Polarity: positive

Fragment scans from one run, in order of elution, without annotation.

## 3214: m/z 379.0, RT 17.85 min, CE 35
x <- c(311.0, 310.0)
abundance <- c(100.0, 37.5)

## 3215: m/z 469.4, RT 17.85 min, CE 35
x <- c(451.5, 437.0, 266.2, 450.9, 452.4, 410.4, 460.2, 273.4, 414.7, 455.1, 173.4, 434.8, 432.0, 355.3, 361.4, 424.4, 191.2, 277.9, 428.0, 337.1, 364.0, 357.1)
abundance <- c(100.0, 63.9, 56.6, 53.4, 38.2, 37.0, 33.4, 32.5, 30.6, 22.7, 22.0, 21.6, 21.0, 19.7, 18.5, 16.3, 14.2, 13.0, 12.7, 12.0, 10.2, 9.2)

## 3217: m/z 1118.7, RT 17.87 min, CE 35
x <- c(735.0, 1028.6, 622.7)
abundance <- c(100.0, 88.5, 60.3)

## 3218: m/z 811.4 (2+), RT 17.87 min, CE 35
x <- c(736.6, 680.5, 679.8, 788.2, 737.5, 1164.5, 1165.6, 722.6, 793.2, 1065.5, 665.9, 666.6, 1221.5, 1222.5, 727.7, 1066.5, 789.1, 802.2, 723.4, 681.6, 994.5, 1166.7)
abundance <- c(100.0, 33.6, 23.0, 17.4, 16.9, 13.2, 10.7, 10.6, 7.1, 7.1, 7.0, 6.8, 6.5, 5.2, 5.1, 4.3, 3.9, 3.8, 3.3, 3.3, 3.1, 2.8)

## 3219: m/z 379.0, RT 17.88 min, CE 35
x <- c(310.9, 309.9)
abundance <- c(100.0, 28.8)

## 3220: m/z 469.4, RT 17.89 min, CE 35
x <- c(409.5, 451.2, 422.9, 452.1, 428.1, 396.3, 425.0, 327.1, 335.2, 355.7, 303.4, 437.2, 407.4, 349.3, 432.9, 371.1, 394.0, 363.2, 306.9, 235.1, 337.1, 252.4)
abundance <- c(100.0, 58.7, 42.9, 31.1, 30.9, 29.2, 22.8, 20.4, 19.3, 18.0, 17.0, 15.8, 14.0, 13.3, 12.9, 12.9, 12.4, 10.4, 10.0, 9.5, 9.0, 8.1)

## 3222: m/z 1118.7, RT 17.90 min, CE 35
x <- c(621.2, 1100.6)
abundance <- c(100.0, 28.9)

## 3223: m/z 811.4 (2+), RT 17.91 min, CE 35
x <- c(736.6, 680.1, 737.5, 722.8, 788.1, 666.1, 1164.5, 1165.6, 681.1, 793.7, 789.0, 1221.6, 1065.5, 1166.6, 801.8, 1222.5, 1066.5, 995.4, 728.6, 994.4, 727.7, 667.0)
abundance <- c(100.0, 48.1, 19.1, 15.6, 15.2, 14.3, 12.3, 9.3, 7.6, 6.8, 6.5, 5.9, 5.9, 4.4, 4.3, 4.2, 4.1, 3.6, 3.5, 3.3, 3.2, 3.1)

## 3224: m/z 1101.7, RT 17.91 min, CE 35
x <- c(665.2, 1083.5, 647.3, 1043.4, 485.3, 607.2, 891.4, 970.5, 892.4, 988.5, 486.2, 339.2, 504.2, 536.2, 834.3, 598.2, 1073.3, 632.2, 357.3, 874.8, 391.4, 514.4)
abundance <- c(100.0, 27.7, 27.5, 16.4, 14.4, 10.2, 7.4, 7.1, 6.2, 5.4, 5.1, 4.8, 4.1, 4.0, 3.9, 3.0, 2.8, 2.5, 2.4, 2.4, 2.4, 2.3)

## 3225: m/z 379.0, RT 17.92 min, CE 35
x <- c(311.0, 310.0)
abundance <- c(100.0, 31.3)

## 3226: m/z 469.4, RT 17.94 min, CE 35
x <- c(409.6, 437.4, 423.9, 428.0, 435.8, 386.8, 345.5, 362.0, 367.3, 422.8, 459.6, 371.2, 448.7, 433.9, 406.1, 450.1, 302.4, 451.4, 388.3, 339.2, 396.7, 395.1)
abundance <- c(100.0, 77.9, 71.5, 70.5, 68.0, 62.2, 58.2, 55.8, 54.7, 52.3, 49.5, 47.1, 45.8, 45.8, 37.3, 25.6, 19.5, 15.8, 15.6, 14.9, 14.9, 14.9)

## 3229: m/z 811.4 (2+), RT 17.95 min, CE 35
x <- c(736.6, 680.1, 788.1, 737.5, 1165.6, 1164.5, 723.1, 681.1, 1065.5, 1222.6, 793.1, 665.8, 1221.6, 727.8, 1066.5, 788.9, 666.4, 794.0, 722.3, 994.4, 1166.6, 802.0)
abundance <- c(100.0, 54.8, 21.9, 19.0, 14.3, 13.5, 9.9, 7.0, 7.0, 6.2, 6.1, 5.7, 5.6, 5.4, 5.4, 5.3, 5.1, 4.8, 4.8, 4.5, 3.2, 2.7)

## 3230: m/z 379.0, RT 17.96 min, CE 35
x <- c(310.9, 310.0)
abundance <- c(100.0, 34.5)

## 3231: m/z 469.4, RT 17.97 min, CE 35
x <- c(382.4, 389.8, 456.8, 427.9, 451.0, 354.2, 424.5, 416.4, 394.1, 439.8, 347.9, 315.8, 332.5, 372.0, 210.2, 370.3, 339.0, 335.2, 383.1, 307.8, 407.2, 398.1)
abundance <- c(100.0, 96.0, 76.6, 72.5, 66.2, 52.4, 45.0, 44.2, 41.5, 38.7, 38.3, 36.7, 34.7, 34.4, 33.7, 32.7, 27.9, 27.1, 24.5, 23.7, 23.2, 22.8)

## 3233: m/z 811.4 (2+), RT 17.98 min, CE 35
x <- c(736.6, 680.2, 737.5, 788.2, 722.7, 1164.5, 1165.6, 793.3, 666.6, 1065.5, 1221.6, 665.8, 794.0, 1222.6, 1066.6, 308.3, 723.6, 1166.6, 994.4, 789.1, 681.4, 727.7)
abundance <- c(100.0, 59.4, 24.6, 20.7, 13.4, 12.4, 12.0, 9.3, 8.6, 6.9, 6.5, 6.0, 5.2, 5.0, 3.7, 3.5, 3.3, 3.2, 3.1, 2.9, 2.8, 2.6)

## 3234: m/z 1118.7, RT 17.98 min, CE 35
x <- c(1100.2, 501.6, 487.4)
abundance <- c(100.0, 96.6, 73.9)

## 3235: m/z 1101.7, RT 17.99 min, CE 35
x <- c(665.3, 647.3, 1083.6, 1043.5, 485.3, 607.2, 486.2, 891.6, 504.3, 970.5, 745.2, 632.4, 391.3, 892.5, 339.1, 988.5, 514.3, 834.3, 1073.6)
abundance <- c(100.0, 32.8, 32.7, 24.0, 19.0, 16.1, 10.7, 7.6, 5.9, 5.6, 4.8, 4.6, 3.6, 3.5, 3.2, 2.5, 2.2, 2.0, 2.0)

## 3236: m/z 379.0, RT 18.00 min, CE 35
x <- c(311.1, 310.0)
abundance <- c(100.0, 31.0)

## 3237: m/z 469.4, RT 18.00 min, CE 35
x <- c(451.2, 452.1, 428.2, 424.1, 409.0, 454.9, 412.8, 348.3, 410.3, 277.1, 375.2, 408.1, 356.8, 371.1, 373.9, 336.7, 459.7, 426.0, 360.2, 284.8, 425.1, 216.4)
abundance <- c(100.0, 67.3, 66.9, 64.0, 52.5, 44.1, 34.0, 28.1, 27.7, 23.2, 22.3, 22.0, 20.4, 17.3, 15.7, 14.5, 10.2, 9.3, 9.3, 6.8, 6.0, 4.7)

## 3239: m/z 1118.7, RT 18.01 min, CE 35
x <- c(1054.6, 796.4)
abundance <- c(100.0, 67.0)

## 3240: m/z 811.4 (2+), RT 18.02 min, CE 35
x <- c(737.0, 736.4, 680.5, 679.8, 788.1, 722.7, 1165.6, 1164.6, 1065.5, 665.9, 793.2, 794.1, 666.6, 1221.6, 801.7, 728.2, 1222.5, 994.4, 1066.5, 727.4, 789.0, 308.4)
abundance <- c(100.0, 69.8, 63.8, 31.4, 22.4, 20.5, 15.4, 15.4, 13.3, 12.8, 12.1, 10.5, 9.8, 9.6, 8.6, 7.6, 6.8, 6.2, 5.8, 5.7, 5.1, 4.1)

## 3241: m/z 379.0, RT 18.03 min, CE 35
x <- c(311.0, 310.0)
abundance <- c(100.0, 31.4)

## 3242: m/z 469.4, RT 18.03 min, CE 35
x <- c(451.0, 428.0, 351.2, 334.0, 409.0, 374.2, 425.7, 452.1, 424.1, 423.0, 455.3, 257.5, 447.4, 232.0, 449.3, 270.2, 320.6, 354.0, 295.4, 307.5, 322.5, 421.1)
abundance <- c(100.0, 59.5, 57.7, 56.5, 44.1, 37.2, 33.7, 33.4, 33.2, 31.8, 31.5, 30.5, 27.9, 25.7, 22.2, 20.6, 20.3, 19.7, 14.8, 14.6, 10.9, 9.9)

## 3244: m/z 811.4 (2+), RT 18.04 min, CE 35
x <- c(736.7, 680.5, 737.6, 788.5, 679.8, 1165.6, 666.1, 722.8, 793.6, 1164.5, 1066.6, 1222.6, 1166.5, 1065.5, 723.6, 1221.5, 728.2, 801.9, 994.5, 794.6, 995.5, 789.3)
abundance <- c(100.0, 41.8, 29.3, 25.1, 23.0, 16.3, 16.0, 14.6, 10.1, 8.8, 7.3, 6.0, 5.1, 5.0, 4.5, 4.4, 4.4, 4.2, 3.4, 3.4, 3.3, 3.1)

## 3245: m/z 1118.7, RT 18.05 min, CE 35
x <- c(1031.8, 825.8)
abundance <- c(100.0, 33.9)

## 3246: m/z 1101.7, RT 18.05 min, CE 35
x <- c(665.3, 647.3, 1083.6, 1043.5, 485.3, 607.3, 486.2, 891.5, 988.4, 970.5, 504.2, 892.5, 339.2, 598.4, 745.4, 833.4, 632.2, 1073.7, 357.2, 372.3)
abundance <- c(100.0, 27.4, 25.6, 21.5, 19.1, 9.8, 8.7, 8.2, 5.1, 5.1, 4.4, 4.1, 4.0, 3.3, 3.1, 2.7, 2.7, 2.4, 2.2, 2.2)

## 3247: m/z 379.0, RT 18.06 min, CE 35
x <- c(311.0, 310.0)
abundance <- c(100.0, 31.3)

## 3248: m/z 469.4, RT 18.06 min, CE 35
x <- c(450.9, 322.3, 250.4, 379.2, 253.2, 370.8, 453.0, 348.0, 243.7, 357.2, 438.9, 413.2, 385.0, 458.7, 353.0, 423.0, 334.9, 410.1, 377.5, 303.1, 454.1, 370.0)
abundance <- c(100.0, 37.5, 31.7, 29.8, 27.9, 25.0, 23.9, 22.3, 21.7, 21.2, 17.5, 17.1, 17.0, 16.9, 15.8, 14.6, 13.9, 13.3, 12.9, 12.2, 11.6, 10.5)

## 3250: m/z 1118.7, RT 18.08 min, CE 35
x <- c(972.0, 728.8, 1059.2, 510.2)
abundance <- c(100.0, 89.7, 81.9, 23.9)

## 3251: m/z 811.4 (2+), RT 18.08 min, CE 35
x <- c(736.7, 680.2, 788.2, 737.5, 1164.6, 1165.6, 722.7, 666.5, 681.0, 789.1, 1222.6, 1065.5, 793.2, 728.0, 1066.5, 665.8, 794.1, 802.2, 1221.6, 1166.6, 723.5, 995.5)
abundance <- c(100.0, 47.9, 17.0, 15.5, 12.9, 10.3, 9.7, 8.6, 8.2, 6.3, 5.7, 5.6, 5.5, 5.4, 5.2, 5.0, 4.5, 4.5, 4.4, 3.5, 3.4, 3.3)

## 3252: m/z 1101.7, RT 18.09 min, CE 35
x <- c(665.3, 647.3, 1083.6, 485.4, 1043.5, 607.2, 486.3, 339.3, 892.4, 891.5, 970.6, 504.2, 598.2, 391.3, 1073.5, 632.3, 988.5, 745.2, 514.3, 536.2)
abundance <- c(100.0, 28.5, 27.1, 18.7, 16.3, 8.9, 6.8, 4.8, 4.6, 4.6, 4.5, 3.8, 3.7, 3.6, 3.4, 3.1, 2.7, 2.3, 2.3, 2.2)

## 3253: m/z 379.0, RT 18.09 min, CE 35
x <- c(311.0, 310.0)
abundance <- c(100.0, 33.1)

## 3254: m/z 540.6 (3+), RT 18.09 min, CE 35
x <- c(679.8, 475.3, 736.4, 381.1, 557.6, 497.4, 469.5, 345.2, 494.8, 504.8, 427.1, 419.3, 714.6, 482.5, 275.0, 511.3, 468.6, 342.3, 1004.7)
abundance <- c(100.0, 76.7, 73.5, 60.6, 46.1, 44.4, 42.9, 40.1, 38.4, 37.9, 32.0, 25.6, 25.1, 23.1, 22.3, 15.4, 11.4, 10.3, 8.6)

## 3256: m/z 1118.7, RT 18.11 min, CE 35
x <- c(1100.0, 1003.8, 1071.9)
abundance <- c(100.0, 61.8, 45.5)

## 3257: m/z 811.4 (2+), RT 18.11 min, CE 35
x <- c(736.7, 680.5, 679.8, 788.2, 737.5, 666.2, 1164.5, 722.8, 1165.5, 793.3, 1222.5, 1065.5, 1221.6, 788.9, 1066.5, 994.5, 1166.5, 667.1, 801.8, 723.6, 794.0, 727.9)
abundance <- c(100.0, 32.2, 21.6, 19.5, 16.9, 13.9, 13.0, 11.4, 11.2, 7.1, 5.1, 5.0, 4.8, 4.7, 4.5, 4.2, 3.9, 3.8, 3.7, 3.6, 3.3, 2.8)

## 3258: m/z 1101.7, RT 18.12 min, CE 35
x <- c(665.3, 647.3, 1083.6, 485.3, 1043.6, 891.4, 486.3, 970.4, 607.4, 988.4, 504.3, 892.4, 339.2, 632.4, 514.1, 834.4, 745.5, 536.2, 859.3, 598.4, 1073.4, 372.3)
abundance <- c(100.0, 31.8, 31.1, 24.8, 18.3, 10.4, 9.5, 8.7, 8.4, 7.9, 6.3, 5.8, 5.5, 4.5, 3.9, 3.2, 2.9, 2.7, 2.7, 2.5, 2.3, 2.1)

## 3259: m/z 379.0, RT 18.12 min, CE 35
x <- c(311.0, 310.0)
abundance <- c(100.0, 32.3)

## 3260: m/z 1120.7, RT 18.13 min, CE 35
x <- c(990.1, 890.1, 1045.4, 684.7, 877.9, 994.6, 790.0, 879.6, 836.0, 716.4, 1093.8, 952.0, 669.9, 663.2, 646.0, 872.4, 799.6, 665.7, 1036.5, 964.6, 778.9, 970.0)
abundance <- c(100.0, 56.9, 30.7, 23.4, 18.1, 16.9, 14.5, 12.1, 11.9, 11.9, 11.6, 10.8, 8.9, 8.6, 8.3, 7.2, 6.4, 6.3, 5.3, 5.1, 4.6, 4.0)

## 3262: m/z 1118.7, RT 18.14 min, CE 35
x <- c(975.0, 601.5, 486.3, 647.9, 476.7)
abundance <- c(100.0, 71.7, 21.7, 20.4, 6.2)

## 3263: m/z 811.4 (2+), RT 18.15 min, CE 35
x <- c(737.0, 736.3, 680.1, 1164.5, 666.1, 788.5, 1165.5, 681.0, 722.7, 793.2, 787.9, 794.1, 1065.4, 1221.6, 1222.5, 801.7, 727.8, 1066.5, 667.0, 995.5, 1166.6, 723.5)
abundance <- c(100.0, 77.3, 71.0, 21.2, 17.2, 16.7, 15.8, 15.5, 15.1, 10.7, 10.2, 9.9, 8.2, 7.1, 7.1, 6.9, 6.6, 6.1, 5.4, 4.8, 4.8, 4.8)

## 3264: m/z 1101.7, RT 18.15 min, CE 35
x <- c(665.2, 1083.6, 647.4, 485.3, 1043.5, 607.3, 486.2, 891.4, 970.5, 892.4, 988.6, 339.2, 504.4, 745.5, 514.2, 536.2, 357.3, 1073.7, 598.2, 632.3, 859.4, 834.4)
abundance <- c(100.0, 32.3, 30.0, 17.7, 16.3, 10.8, 8.4, 7.9, 6.9, 5.9, 4.5, 4.1, 4.1, 3.4, 3.0, 3.0, 2.8, 2.5, 2.5, 2.4, 2.4, 2.2)

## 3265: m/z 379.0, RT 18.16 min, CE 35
x <- c(311.0, 310.0)
abundance <- c(100.0, 28.4)

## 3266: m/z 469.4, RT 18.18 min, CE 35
x <- c(410.0, 451.1, 438.7, 423.1, 330.3, 370.1, 412.5, 454.1, 371.3, 424.0, 441.2, 210.4, 409.2, 452.1, 340.4, 440.2, 328.9, 398.4, 425.3, 437.1, 410.9, 279.7)
abundance <- c(100.0, 61.8, 61.7, 55.2, 52.1, 44.0, 39.2, 36.0, 33.1, 30.7, 30.4, 26.5, 20.0, 19.9, 17.5, 17.4, 17.2, 14.9, 13.4, 11.4, 11.2, 11.1)

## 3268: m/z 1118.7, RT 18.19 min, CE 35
x <- c(1100.2)
abundance <- c(100.0)

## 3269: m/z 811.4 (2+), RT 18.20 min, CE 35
x <- c(736.7, 680.4, 737.5, 788.4, 679.8, 1165.6, 666.3, 722.7, 1164.5, 793.2, 1222.6, 1065.5, 1221.7, 794.0, 727.9, 1166.6, 1066.5, 723.5, 995.4, 801.8, 1223.6, 308.2)
abundance <- c(100.0, 48.8, 27.7, 22.3, 19.0, 16.2, 14.3, 12.0, 11.8, 7.8, 7.2, 6.9, 6.6, 5.6, 5.5, 4.3, 3.9, 3.8, 3.5, 3.4, 2.9, 2.9)

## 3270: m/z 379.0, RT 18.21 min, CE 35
x <- c(310.9, 309.9)
abundance <- c(100.0, 32.2)

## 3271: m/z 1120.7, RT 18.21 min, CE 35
x <- c(990.1, 889.9, 970.2, 790.1, 863.0, 765.9, 1023.3, 745.9, 321.7, 684.6, 988.3, 877.7, 964.5, 555.0, 1077.7, 879.2, 443.2, 960.7, 777.7, 1007.7, 455.1, 1106.1)
abundance <- c(100.0, 60.8, 36.9, 32.0, 29.5, 29.0, 19.6, 16.3, 15.0, 14.5, 14.3, 12.6, 12.2, 10.9, 10.8, 10.4, 9.8, 9.0, 8.9, 6.7, 6.1, 4.4)

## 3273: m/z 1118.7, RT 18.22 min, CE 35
x <- c(1049.7)
abundance <- c(100.0)

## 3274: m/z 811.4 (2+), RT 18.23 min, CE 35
x <- c(736.6, 680.1, 737.5, 788.2, 1164.5, 666.1, 722.8, 1165.5, 681.0, 793.7, 1065.4, 788.9, 801.8, 1222.5, 1221.6, 728.1, 1166.5, 1066.4, 308.3, 723.5, 792.8, 995.5)
abundance <- c(100.0, 51.4, 21.9, 18.6, 14.1, 12.9, 12.2, 11.8, 11.0, 7.4, 5.9, 5.9, 5.2, 5.1, 5.1, 4.6, 4.5, 4.3, 3.8, 3.7, 3.1, 2.6)

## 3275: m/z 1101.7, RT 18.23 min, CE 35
x <- c(665.3, 1083.6, 647.2, 485.3, 1043.4, 607.3, 486.3, 891.4, 970.5, 892.3, 339.2, 504.4, 988.5, 598.3, 632.4, 514.3, 357.3)
abundance <- c(100.0, 27.9, 23.6, 18.3, 14.8, 8.6, 6.7, 6.5, 5.4, 4.9, 4.8, 4.2, 3.2, 2.9, 2.7, 2.5, 2.1)

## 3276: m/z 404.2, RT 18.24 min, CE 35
x <- c(336.1, 396.4, 386.1, 362.2, 357.9, 225.2, 207.2, 189.2, 360.1, 175.2, 313.6, 278.4, 231.8, 366.3, 388.2, 241.7, 346.9, 372.0)
abundance <- c(100.0, 99.6, 96.4, 83.2, 81.9, 50.6, 50.3, 44.9, 42.3, 37.2, 37.0, 34.5, 34.1, 31.6, 25.5, 25.4, 16.0, 10.8)

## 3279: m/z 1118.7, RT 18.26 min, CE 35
x <- c(1034.9, 1026.1, 383.2, 1060.6, 473.5, 877.5, 920.4)
abundance <- c(100.0, 16.7, 13.9, 12.3, 10.8, 10.4, 7.7)

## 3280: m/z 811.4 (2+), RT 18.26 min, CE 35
x <- c(736.9, 680.1, 736.3, 737.5, 1164.6, 722.7, 666.2, 1165.6, 788.2, 681.0, 1065.5, 1066.5, 802.2, 793.2, 793.9, 1221.5, 994.5, 1222.6, 727.7, 789.2, 1166.4, 995.5)
abundance <- c(100.0, 70.3, 61.3, 27.8, 22.3, 20.7, 18.4, 16.7, 16.5, 12.8, 9.6, 9.2, 7.6, 7.4, 6.7, 6.7, 6.5, 6.4, 6.0, 5.5, 5.0, 4.7)

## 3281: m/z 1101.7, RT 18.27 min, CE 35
x <- c(665.3, 647.4, 1083.5, 485.3, 1043.5, 607.4, 486.3, 339.2, 891.4, 504.2, 970.4, 892.3, 598.2, 988.5, 357.2, 646.8, 632.2, 745.4, 391.2, 834.4, 619.4, 514.3)
abundance <- c(100.0, 35.0, 30.9, 19.6, 15.5, 9.8, 9.2, 7.2, 6.2, 5.1, 5.1, 4.7, 4.4, 4.2, 3.6, 3.5, 3.5, 3.4, 2.9, 2.9, 2.5, 2.4)

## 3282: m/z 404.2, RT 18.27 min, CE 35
x <- c(388.8, 225.2, 386.0, 301.5, 190.4, 372.5, 356.2, 309.9, 318.1, 380.9, 330.1, 298.0, 204.2, 265.2, 348.3, 223.2, 159.2, 392.4, 331.9, 377.1, 390.1)
abundance <- c(100.0, 96.0, 61.5, 60.2, 56.5, 53.5, 51.7, 49.7, 48.1, 44.5, 42.8, 35.1, 32.0, 28.0, 21.7, 20.6, 18.7, 17.8, 15.7, 11.6, 10.5)

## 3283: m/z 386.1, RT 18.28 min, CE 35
x <- c(257.0, 209.1, 311.0, 240.0, 341.3)
abundance <- c(100.0, 9.1, 8.9, 8.7, 2.9)

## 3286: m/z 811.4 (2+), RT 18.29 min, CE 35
x <- c(736.8, 680.2, 737.4, 1165.5, 788.4, 666.2, 681.0, 722.7, 1164.6, 793.8, 1066.5, 1166.6, 1222.6, 723.4, 728.1, 789.2, 995.5, 738.1, 1221.8, 667.0, 1065.4, 794.5)
abundance <- c(100.0, 56.3, 24.4, 18.2, 17.4, 16.3, 15.8, 10.9, 10.8, 9.6, 8.6, 7.5, 7.5, 6.0, 5.2, 5.0, 4.5, 4.2, 4.2, 3.9, 3.7, 3.7)

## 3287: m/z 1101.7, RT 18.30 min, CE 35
x <- c(665.2, 647.3, 1083.6, 485.3, 1043.5, 607.4, 970.5, 339.2, 988.5, 486.3, 891.2, 1073.4, 598.3, 391.3, 504.3, 745.5, 372.1, 892.0, 632.4, 892.6, 834.4)
abundance <- c(100.0, 28.9, 28.3, 21.7, 14.9, 9.3, 6.5, 5.5, 5.1, 4.8, 4.8, 4.5, 3.6, 3.1, 3.0, 2.8, 2.7, 2.5, 2.5, 2.4, 2.0)

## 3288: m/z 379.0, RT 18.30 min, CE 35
x <- c(311.0, 310.0)
abundance <- c(100.0, 28.9)

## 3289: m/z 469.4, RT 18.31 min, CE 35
x <- c(451.1, 340.1, 453.9, 441.0, 308.0, 410.4, 455.1, 329.6, 324.0, 447.4, 428.3, 247.2, 387.1, 137.7, 452.7, 387.8, 442.3, 323.1, 330.4, 240.6, 448.4, 217.1)
abundance <- c(100.0, 93.4, 67.4, 66.0, 61.6, 55.4, 51.7, 35.2, 32.1, 23.0, 21.9, 17.9, 16.8, 16.1, 16.0, 15.7, 15.6, 15.4, 12.8, 12.1, 11.8, 11.7)
